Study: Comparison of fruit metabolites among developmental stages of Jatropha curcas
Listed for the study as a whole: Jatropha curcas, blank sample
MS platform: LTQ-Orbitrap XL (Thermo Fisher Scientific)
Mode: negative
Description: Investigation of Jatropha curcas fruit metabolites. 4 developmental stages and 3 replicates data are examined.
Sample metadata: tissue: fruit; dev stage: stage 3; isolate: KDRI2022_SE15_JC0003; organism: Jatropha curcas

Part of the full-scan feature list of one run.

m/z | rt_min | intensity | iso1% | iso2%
1178.428 | 20.69 | 2.5e5 | 51 | -
401.022 | 20.69 | 2.4e5 | 17 | -
623.139 | 20.69 | 1.6e5 | - | -
660.397 | 20.69 | 1.5e5 | 33 | -
1049.288 | 20.69 | 1.2e5 | - | -
161.960 | 20.69 | 8.8e4 | - | -
510.154 | 20.69 | 7.8e4 | - | -
926.097 | 20.69 | 7.0e4 | - | -
865.296 | 20.69 | 6.8e4 | - | -
528.165 | 20.72 | 6.3e5 | 25 | -
577.134 | 20.72 | 4.4e5 | 41 | -
453.038 | 20.72 | 9.4e4 | 39 | -
962.497 | 20.72 | 9.3e4 | - | -
932.103 | 20.72 | 7.2e4 | - | -
630.048 | 20.75 | 4.0e5 | 60 | -
1261.104 | 20.75 | 3.7e5 | 64 | 24
1001.109 | 20.75 | 3.5e5 | 59 | -
393.046 | 20.75 | 3.3e5 | 32 | -
853.090 | 20.75 | 3.1e5 | 102 | -
461.165 | 20.75 | 3.0e5 | 12 | -
559.035 | 20.75 | 2.8e5 | 57 | -
1119.078 | 20.75 | 2.3e5 | 64 | -
1028.067 | 20.75 | 2.1e5 | 120 | -
225.057 | 20.75 | 1.0e5 | - | -
833.356 | 20.75 | 9.3e4 | - | -
1051.285 | 20.75 | 6.8e4 | - | -
451.087 | 20.78 | 4.5e5 | 21 | -
801.078 | 20.78 | 3.9e5 | 31 | -
564.028 | 20.78 | 1.8e5 | 64 | -
639.054 | 20.78 | 1.7e5 | 65 | -
1019.563 | 20.78 | 1.6e5 | 24 | -
1272.120 | 20.78 | 1.0e5 | - | -
1087.052 | 20.81 | 3.2e5 | 46 | 19
483.020 | 20.81 | 2.0e5 | - | -
543.022 | 20.81 | 1.7e5 | 49 | -
542.534 | 20.81 | 1.5e5 | - | -
1156.079 | 20.81 | 1.5e5 | 97 | -
600.026 | 20.81 | 1.4e5 | 61 | -
307.139 | 20.81 | 1.4e5 | - | -
605.041 | 20.81 | 1.1e5 | 93 | -
1134.082 | 20.81 | 1.1e5 | 162 | -
756.593 | 20.81 | 9.4e4 | - | -
1147.574 | 20.81 | 8.3e4 | - | -
555.022 | 20.81 | 7.7e4 | - | -
1147.073 | 20.84 | 4.3e5 | 56 | 24
535.108 | 20.84 | 3.4e5 | - | -
1058.077 | 20.84 | 2.4e5 | 87 | -
1109.094 | 20.84 | 1.9e5 | 66 | 21
1129.062 | 20.84 | 1.3e5 | 49 | -
672.069 | 20.84 | 1.3e5 | 57 | -
692.023 | 20.84 | 1.2e5 | 69 | -
554.044 | 20.84 | 1.1e5 | 54 | -
838.212 | 20.84 | 1.1e5 | - | -
1049.575 | 20.84 | 1.1e5 | 100 | -
997.201 | 20.84 | 7.9e4 | - | -
199.101 | 20.84 | 6.8e4 | - | -
337.092 | 20.87 | 2.3e5 | - | -
510.088 | 20.87 | 2.0e5 | - | -
357.061 | 20.87 | 1.6e5 | - | -
1389.634 | 20.87 | 1.0e5 | - | -
1282.629 | 20.87 | 9.9e4 | - | -
643.037 | 20.87 | 8.2e4 | - | -
464.992 | 20.87 | 7.8e4 | - | -
537.088 | 20.87 | 7.1e4 | - | -
667.061 | 20.90 | 7.2e5 | 29 | 64
483.069 | 20.90 | 5.5e5 | 22 | 32
327.051 | 20.90 | 4.8e5 | 17 | -
476.038 | 20.90 | 1.4e5 | - | -
1290.626 | 20.90 | 1.1e5 | 130 | -
1281.117 | 20.90 | 9.3e4 | 78 | -
1415.168 | 20.93 | 2.3e5 | 57 | 72
1040.059 | 20.93 | 1.4e5 | - | -
1182.111 | 20.93 | 1.2e5 | 121 | -
1048.065 | 20.93 | 9.5e4 | 100 | -
393.176 | 20.96 | 3.5e5 | - | -
371.098 | 20.96 | 2.9e5 | - | -
1057.069 | 20.96 | 1.8e5 | 94 | -
960.072 | 20.96 | 1.5e5 | 60 | -
742.285 | 20.96 | 1.2e5 | - | -
381.191 | 20.96 | 9.8e4 | - | -
429.153 | 20.96 | 8.1e4 | - | -
613.145 | 20.96 | 7.8e4 | - | -
1191.119 | 20.96 | 7.5e4 | 135 | -
1027.562 | 20.96 | 7.4e4 | - | -
479.082 | 20.99 | 3.8e5 | 24 | -
501.018 | 20.99 | 2.0e5 | - | -
564.057 | 20.99 | 1.5e5 | 72 | -
585.007 | 20.99 | 1.2e5 | - | -
437.025 | 20.99 | 7.9e4 | - | -
123.009 | 20.99 | 6.8e4 | - | -
451.022 | 21.02 | 5.5e5 | 56 | -
166.998 | 21.02 | 3.5e5 | - | -
593.015 | 21.02 | 3.2e5 | 51 | -
573.062 | 21.02 | 2.4e5 | 58 | -
1142.625 | 21.02 | 2.1e5 | - | -
298.983 | 21.02 | 1.4e5 | - | -
447.009 | 21.02 | 1.0e5 | - | -
948.989 | 21.02 | 8.2e4 | - | -
905.177 | 21.02 | 7.0e4 | - | -
1136.081 | 21.02 | 6.9e4 | 156 | -
456.014 | 21.05 | 4.0e5 | 40 | -
661.049 | 21.05 | 3.2e5 | 50 | -
1145.086 | 21.05 | 2.0e5 | 102 | -
652.043 | 21.05 | 1.4e5 | 72 | -
1323.105 | 21.05 | 1.3e5 | 61 | -
492.013 | 21.05 | 1.2e5 | 56 | -
1033.875 | 21.05 | 9.6e4 | - | -
1285.760 | 21.05 | 7.0e4 | - | -
1078.053 | 21.05 | 6.9e4 | - | -
950.006 | 21.05 | 6.6e4 | - | -
584.009 | 21.08 | 2.1e5 | - | -
657.584 | 21.08 | 1.7e5 | 77 | -
442.017 | 21.08 | 1.2e5 | 73 | -
967.124 | 21.08 | 1.2e5 | - | -
1285.094 | 21.08 | 1.0e5 | - | -
949.093 | 21.08 | 1.0e5 | - | -
1436.106 | 21.08 | 9.4e4 | - | -
501.520 | 21.08 | 8.9e4 | - | -
966.970 | 21.08 | 7.9e4 | - | -
967.149 | 21.08 | 7.6e4 | - | -
1277.753 | 21.08 | 7.1e4 | - | -
1445.117 | 21.08 | 6.9e4 | - | -
451.014 | 21.08 | 6.6e4 | - | -
484.534 | 21.11 | 3.6e5 | - | -
1316.176 | 21.11 | 3.6e5 | 77 | 29
506.033 | 21.11 | 3.1e5 | 42 | -
1141.622 | 21.11 | 2.7e5 | 112 | -
934.054 | 21.11 | 1.6e5 | - | -
1143.125 | 21.11 | 1.1e5 | - | -
648.579 | 21.11 | 8.6e4 | - | -
898.193 | 21.11 | 8.5e4 | - | -
941.055 | 21.11 | 8.3e4 | 72 | -
485.035 | 21.11 | 7.1e4 | - | -
1426.095 | 21.14 | 3.5e5 | - | -
1441.112 | 21.14 | 8.8e4 | 102 | -
1285.427 | 21.14 | 8.2e4 | - | -
913.022 | 21.14 | 7.4e4 | - | -
443.025 | 21.14 | 7.1e4 | - | -
509.223 | 21.17 | 2.3e5 | - | -
1284.090 | 21.17 | 2.1e5 | - | -
967.023 | 21.17 | 1.8e5 | 40 | -
584.511 | 21.17 | 1.1e5 | - | -
1432.602 | 21.17 | 7.8e4 | - | -
1334.102 | 21.17 | 7.2e4 | - | -
585.510 | 21.17 | 7.1e4 | - | -
1415.083 | 21.20 | 5.7e5 | 167 | -
1417.091 | 21.20 | 2.3e5 | - | -
1451.104 | 21.20 | 2.3e5 | 147 | -
983.098 | 21.20 | 2.2e5 | 41 | -
1398.071 | 21.20 | 2.0e5 | 45 | -
1361.120 | 21.20 | 2.0e5 | 117 | -
877.083 | 21.20 | 1.7e5 | 57 | -
1417.590 | 21.20 | 1.4e5 | - | -
823.075 | 21.20 | 1.4e5 | - | -
1278.420 | 21.20 | 1.2e5 | 41 | -
1407.581 | 21.20 | 1.2e5 | 62 | -
1335.101 | 21.20 | 9.6e4 | - | -
1408.083 | 21.20 | 9.5e4 | - | -
1136.209 | 21.20 | 8.2e4 | - | -
1352.113 | 21.23 | 2.5e5 | 110 | -
953.090 | 21.23 | 2.0e5 | - | -
1343.107 | 21.23 | 1.7e5 | 169 | -
913.034 | 21.23 | 1.3e5 | - | -
967.011 | 21.23 | 1.3e5 | 58 | -
452.024 | 21.23 | 9.2e4 | - | -
1190.037 | 21.23 | 8.7e4 | - | -
985.055 | 21.23 | 7.7e4 | - | -
937.094 | 21.26 | 1.7e5 | 38 | -
1289.759 | 21.26 | 1.2e5 | 177 | -
967.004 | 21.26 | 1.2e5 | 61 | -
468.043 | 21.26 | 1.2e5 | 78 | -
1283.755 | 21.26 | 1.1e5 | - | -
449.202 | 21.26 | 1.0e5 | - | -
948.999 | 21.26 | 9.6e4 | - | -
1443.603 | 21.29 | 4.7e5 | 28 | -
1452.107 | 21.29 | 2.4e5 | 38 | -
1407.079 | 21.29 | 2.3e5 | - | -
1426.598 | 21.29 | 2.0e5 | 27 | -
1133.118 | 21.29 | 1.8e5 | - | -
1278.755 | 21.29 | 1.7e5 | - | -
1284.758 | 21.29 | 1.6e5 | - | -
1306.097 | 21.29 | 1.3e5 | - | -
1035.074 | 21.29 | 6.6e4 | - | -
1290.429 | 21.32 | 2.4e5 | 28 | -
1284.424 | 21.32 | 2.0e5 | - | -
1278.089 | 21.32 | 1.5e5 | 56 | -
1452.610 | 21.32 | 1.4e5 | - | -
1291.096 | 21.32 | 1.4e5 | - | -
914.039 | 21.32 | 8.8e4 | - | -
1442.099 | 21.35 | 6.2e5 | 132 | -
393.046 | 21.35 | 4.8e5 | 31 | -
1111.110 | 21.35 | 2.1e5 | 44 | -
1406.077 | 21.35 | 2.1e5 | 139 | -
1444.106 | 21.35 | 2.0e5 | - | -
1398.572 | 21.35 | 2.0e5 | - | -
1290.762 | 21.35 | 1.8e5 | - | -
555.051 | 21.35 | 1.6e5 | 72 | -
966.988 | 21.35 | 8.6e4 | - | -
1306.430 | 21.35 | 7.7e4 | - | -
1272.084 | 21.35 | 7.4e4 | 128 | -
